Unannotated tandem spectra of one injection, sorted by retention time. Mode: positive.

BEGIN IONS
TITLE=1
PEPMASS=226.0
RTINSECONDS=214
90.6 320
99.0 308
116.0 396
121.0 999
139.0 534
145.1 327
157.0 377
163.9 314
175.0 899
185.0 377
END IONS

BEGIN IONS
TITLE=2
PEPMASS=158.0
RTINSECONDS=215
89.0 339
114.0 263
116.0 255
116.9 364
120.9 468
125.0 531
134.0 999
134.5 263
134.9 376
153.0 435
END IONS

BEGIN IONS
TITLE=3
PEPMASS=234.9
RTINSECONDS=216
156.0 371
157.0 352
171.0 384
174.4 429
198.9 999
208.9 608
216.9 410
216.9 365
217.0 519
235.0 878
END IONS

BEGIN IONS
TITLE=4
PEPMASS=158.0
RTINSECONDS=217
98.0 383
98.5 238
107.5 218
109.0 258
116.0 334
116.9 242
125.0 999
134.0 419
143.0 669
153.0 346
END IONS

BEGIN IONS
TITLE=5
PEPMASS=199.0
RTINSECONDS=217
118.9 230
119.5 218
121.0 268
139.0 999
141.0 245
144.1 241
157.0 222
158.0 234
175.0 731
177.0 501
END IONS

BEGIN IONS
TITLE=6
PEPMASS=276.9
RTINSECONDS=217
116.9 404
170.4 420
180.9 412
194.9 374
198.9 778
216.9 739
217.0 374
217.9 366
235.0 999
242.9 374
END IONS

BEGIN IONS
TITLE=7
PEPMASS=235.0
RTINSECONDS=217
140.9 378
166.9 364
176.1 338
192.9 358
193.4 459
198.9 466
199.0 338
216.9 554
234.9 999
235.0 803
END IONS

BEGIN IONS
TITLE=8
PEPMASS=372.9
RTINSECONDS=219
124.1 465
243.9 372
254.3 457
258.1 519
318.9 410
328.4 558
336.9 503
338.9 472
354.9 999
357.9 403
END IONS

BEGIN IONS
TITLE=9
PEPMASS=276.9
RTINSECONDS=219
116.9 458
134.9 325
135.0 420
136.3 350
153.0 331
198.9 522
208.9 433
212.9 528
216.9 751
235.0 999
END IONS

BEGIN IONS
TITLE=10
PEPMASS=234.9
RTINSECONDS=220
124.0 285
160.9 280
160.9 369
168.8 291
180.9 297
193.9 303
195.4 339
198.9 333
200.9 535
234.9 999
END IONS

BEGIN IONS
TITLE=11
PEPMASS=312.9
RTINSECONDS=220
191.8 322
202.9 380
225.9 393
264.4 342
273.4 329
276.9 586
284.0 335
294.9 999
300.4 380
312.9 477
END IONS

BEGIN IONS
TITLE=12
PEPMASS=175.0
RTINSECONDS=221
107.0 245
121.0 245
134.0 231
139.0 404
139.0 262
141.0 302
149.0 258
157.0 387
159.0 313
175.0 999
END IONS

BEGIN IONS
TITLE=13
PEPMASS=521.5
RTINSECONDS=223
95.0 951
209.9 951
264.5 840
322.0 919
330.5 919
339.5 840
340.0 840
367.5 919
419.4 999
454.9 999
END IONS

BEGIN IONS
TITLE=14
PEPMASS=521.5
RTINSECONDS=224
247.9 506
263.5 356
312.5 493
320.5 363
339.5 999
340.0 363
395.5 342
417.5 356
454.9 376
510.8 404
END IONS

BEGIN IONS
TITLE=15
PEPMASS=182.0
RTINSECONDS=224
86.0 513
93.3 504
106.4 548
107.0 999
116.0 592
116.9 469
125.0 884
126.0 495
134.0 946
140.0 469
END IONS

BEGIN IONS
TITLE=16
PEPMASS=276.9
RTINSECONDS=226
134.9 376
153.0 391
169.7 287
171.0 267
172.3 282
198.9 480
216.9 336
229.1 272
230.9 317
235.0 999
END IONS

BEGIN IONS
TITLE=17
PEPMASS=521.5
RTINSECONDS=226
83.8 613
156.0 545
247.9 545
312.5 726
321.9 965
330.0 738
339.5 613
340.0 545
386.5 556
395.5 999
END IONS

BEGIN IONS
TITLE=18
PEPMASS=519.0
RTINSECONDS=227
156.0 999
191.0 666
247.9 678
312.5 725
331.0 951
339.9 797
342.9 916
348.5 701
368.0 666
454.0 963
END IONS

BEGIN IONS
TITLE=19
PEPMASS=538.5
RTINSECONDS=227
129.5 638
273.5 563
320.5 595
322.0 617
330.5 595
339.5 659
348.5 755
395.5 999
403.1 563
452.0 627
END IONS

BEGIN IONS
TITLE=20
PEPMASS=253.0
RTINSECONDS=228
56.8 181
164.1 181
174.9 197
180.9 249
198.9 449
216.9 212
221.9 184
235.0 999
235.9 224
253.0 255
END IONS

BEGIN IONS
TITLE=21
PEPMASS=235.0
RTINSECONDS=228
76.4 314
138.7 307
139.0 320
177.9 327
180.9 500
198.9 608
200.9 327
213.0 333
216.9 448
234.9 999
END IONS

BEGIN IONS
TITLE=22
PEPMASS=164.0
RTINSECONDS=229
85.4 319
89.0 386
107.0 276
112.0 325
116.0 631
118.9 405
125.5 319
134.0 999
137.9 368
139.0 288
END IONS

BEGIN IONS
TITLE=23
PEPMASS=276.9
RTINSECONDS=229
52.2 428
134.9 420
135.0 579
171.0 437
212.9 437
216.9 579
218.9 554
235.0 999
236.0 445
236.9 798
END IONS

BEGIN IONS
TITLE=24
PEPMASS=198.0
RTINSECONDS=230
78.5 300
79.2 285
121.0 270
137.0 285
138.8 295
139.0 634
157.0 999
159.0 664
175.0 500
177.0 490
END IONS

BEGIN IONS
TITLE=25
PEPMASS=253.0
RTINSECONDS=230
49.5 196
79.9 190
181.0 206
198.9 243
198.9 333
216.9 360
234.9 999
235.9 293
237.0 303
238.9 220
END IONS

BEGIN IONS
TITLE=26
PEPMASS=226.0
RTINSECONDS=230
101.9 484
105.0 463
115.8 474
139.0 463
157.0 515
167.0 999
175.0 463
185.0 628
192.0 711
193.9 639
END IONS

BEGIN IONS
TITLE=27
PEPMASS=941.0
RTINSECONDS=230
222.1 754
424.5 859
432.5 754
456.4 719
519.0 859
672.2 719
678.0 736
725.9 736
738.7 824
835.0 999
END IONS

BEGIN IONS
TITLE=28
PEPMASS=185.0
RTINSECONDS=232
89.4 311
119.5 268
125.0 712
127.9 320
134.0 999
139.0 249
143.0 693
153.0 359
159.0 263
173.0 244
END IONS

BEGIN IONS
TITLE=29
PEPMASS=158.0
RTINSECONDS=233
89.0 511
98.0 733
98.5 577
116.0 655
133.8 544
134.0 999
138.9 511
143.0 588
143.5 599
153.0 977
END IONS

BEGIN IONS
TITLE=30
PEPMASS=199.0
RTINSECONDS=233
121.0 999
122.9 426
139.0 323
140.0 299
157.0 766
157.0 413
159.0 799
175.0 737
177.0 336
195.0 282
END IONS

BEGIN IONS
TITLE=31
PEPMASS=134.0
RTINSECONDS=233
116.9 143
120.9 428
125.0 999
134.3 241
END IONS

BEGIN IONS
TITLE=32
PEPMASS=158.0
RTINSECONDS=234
98.0 459
107.0 410
116.0 465
125.0 780
125.5 773
134.0 999
134.9 705
143.0 595
152.0 424
156.1 657
END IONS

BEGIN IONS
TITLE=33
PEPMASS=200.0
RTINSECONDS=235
76.0 495
107.0 530
121.0 619
123.0 601
141.0 840
145.1 504
157.0 583
170.5 521
175.0 610
177.0 999
END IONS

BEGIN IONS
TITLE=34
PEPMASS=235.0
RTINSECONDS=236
89.0 287
109.0 277
120.8 256
148.7 292
155.9 287
196.9 251
213.9 251
216.9 528
230.9 271
235.0 999
END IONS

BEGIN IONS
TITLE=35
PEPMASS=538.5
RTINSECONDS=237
247.9 999
348.5 799
349.5 609
366.9 569
386.5 799
400.0 559
429.8 559
434.0 559
434.0 589
451.5 599
END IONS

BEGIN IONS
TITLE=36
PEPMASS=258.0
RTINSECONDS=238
116.0 488
150.3 555
150.8 555
155.9 488
195.4 655
198.9 488
200.9 677
216.9 999
220.1 500
236.9 522
END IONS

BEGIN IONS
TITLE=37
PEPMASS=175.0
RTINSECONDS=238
107.0 304
108.0 304
120.9 455
134.0 362
138.9 348
143.0 294
157.0 407
159.0 407
164.0 309
175.0 999
END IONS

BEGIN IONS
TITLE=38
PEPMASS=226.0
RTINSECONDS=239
90.1 440
116.9 360
121.0 464
134.9 360
139.0 999
157.0 527
158.0 376
175.0 408
185.0 416
203.9 471
END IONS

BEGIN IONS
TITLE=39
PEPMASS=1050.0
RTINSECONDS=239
66.9 628
129.1 999
130.1 494
842.1 371
886.0 278
944.0 247
955.6 453
1005.9 319
1014.9 330
1048.0 237
END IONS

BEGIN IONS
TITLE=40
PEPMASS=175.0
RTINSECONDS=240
79.1 306
120.9 504
134.0 519
139.0 594
139.0 420
141.0 372
157.0 999
158.0 325
159.0 424
175.0 919
END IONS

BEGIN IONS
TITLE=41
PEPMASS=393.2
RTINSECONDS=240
134.0 253
266.8 249
306.9 278
322.8 312
333.9 234
352.9 239
354.9 370
358.4 249
359.9 473
393.2 999
END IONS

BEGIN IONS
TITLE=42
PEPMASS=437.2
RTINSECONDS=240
176.1 338
312.9 307
318.4 346
322.4 415
329.9 446
350.9 353
358.2 300
368.9 315
378.9 361
437.2 999
END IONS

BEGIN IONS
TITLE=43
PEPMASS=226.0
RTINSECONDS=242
54.4 430
97.5 361
99.1 476
103.1 446
107.0 369
122.0 446
134.9 415
157.0 500
162.7 361
175.0 999
END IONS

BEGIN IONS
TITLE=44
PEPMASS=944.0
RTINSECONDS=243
451.5 267
499.0 491
709.7 224
751.0 319
758.1 233
792.7 284
892.6 293
902.0 284
930.3 250
944.0 999
END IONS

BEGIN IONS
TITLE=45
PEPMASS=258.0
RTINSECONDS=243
93.5 362
112.3 382
139.4 416
143.0 396
198.9 664
208.4 382
218.9 469
226.0 422
234.9 999
248.9 537
END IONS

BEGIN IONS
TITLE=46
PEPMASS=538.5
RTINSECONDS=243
141.8 586
169.0 622
176.0 543
329.5 427
330.5 420
339.5 427
348.5 999
349.0 470
388.1 456
451.5 644
END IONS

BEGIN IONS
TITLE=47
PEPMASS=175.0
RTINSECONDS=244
80.7 191
116.0 223
125.0 174
135.0 174
139.0 253
140.0 197
140.0 187
146.0 204
157.0 440
175.0 999
END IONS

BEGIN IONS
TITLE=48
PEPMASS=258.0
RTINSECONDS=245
55.8 475
134.0 534
156.4 613
181.9 504
182.9 594
198.9 465
200.9 742
216.9 999
234.9 772
237.0 514
END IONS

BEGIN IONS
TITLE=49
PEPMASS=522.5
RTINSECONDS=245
158.0 981
178.0 925
292.5 962
322.9 981
330.5 907
339.5 999
348.5 907
395.5 944
454.9 907
461.8 907
END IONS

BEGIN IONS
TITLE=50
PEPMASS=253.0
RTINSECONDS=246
59.2 187
194.4 190
198.9 314
198.9 639
199.9 285
200.0 220
205.6 183
235.0 999
248.9 183
253.0 560
END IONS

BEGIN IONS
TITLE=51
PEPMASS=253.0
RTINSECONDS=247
131.0 372
157.1 366
186.7 305
198.9 999
208.4 328
212.1 305
216.9 760
217.0 450
235.0 577
253.0 572
END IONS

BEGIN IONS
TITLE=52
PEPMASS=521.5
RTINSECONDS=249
156.2 666
247.9 698
283.5 562
291.9 520
321.9 635
339.5 999
397.8 698
402.9 531
451.5 572
472.9 572
END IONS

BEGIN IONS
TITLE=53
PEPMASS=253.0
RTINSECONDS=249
83.6 227
198.9 580
199.9 238
200.9 434
212.9 230
216.9 999
235.0 761
236.0 230
236.9 288
252.9 465
END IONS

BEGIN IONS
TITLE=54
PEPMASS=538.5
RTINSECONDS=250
142.0 481
151.0 500
302.7 536
311.5 536
312.5 618
329.5 572
330.5 890
339.5 999
348.5 509
404.5 590
END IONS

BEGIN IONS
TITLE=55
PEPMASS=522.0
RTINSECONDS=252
169.0 966
238.0 852
239.9 868
330.5 934
334.8 884
339.5 835
341.9 999
368.5 884
395.5 999
454.9 966
END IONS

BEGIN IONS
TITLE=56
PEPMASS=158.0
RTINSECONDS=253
63.7 379
89.5 324
98.0 413
116.0 599
116.5 420
120.9 331
125.0 331
134.0 675
134.9 999
153.0 661
END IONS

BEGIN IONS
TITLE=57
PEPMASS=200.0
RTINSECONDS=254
121.0 340
123.0 398
139.0 646
140.0 385
140.9 353
141.0 529
157.0 790
159.0 999
175.0 411
177.0 777
END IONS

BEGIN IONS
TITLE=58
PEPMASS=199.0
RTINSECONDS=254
121.0 350
122.9 364
139.0 359
141.0 644
157.0 648
157.0 237
159.0 259
175.0 999
177.0 416
195.0 307
END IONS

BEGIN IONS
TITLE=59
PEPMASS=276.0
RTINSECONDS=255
46.0 240
71.0 223
116.1 219
149.2 266
183.8 227
198.9 437
214.9 219
216.9 484
235.0 999
235.0 334
END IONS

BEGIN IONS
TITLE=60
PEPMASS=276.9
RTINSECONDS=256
133.9 200
134.9 184
144.9 174
159.9 184
171.0 191
193.9 174
213.4 184
218.9 184
230.9 184
235.0 999
END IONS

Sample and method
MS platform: maXis
Run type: blank
Study: ICBG Stuffs Upload
Keywords: proteomics
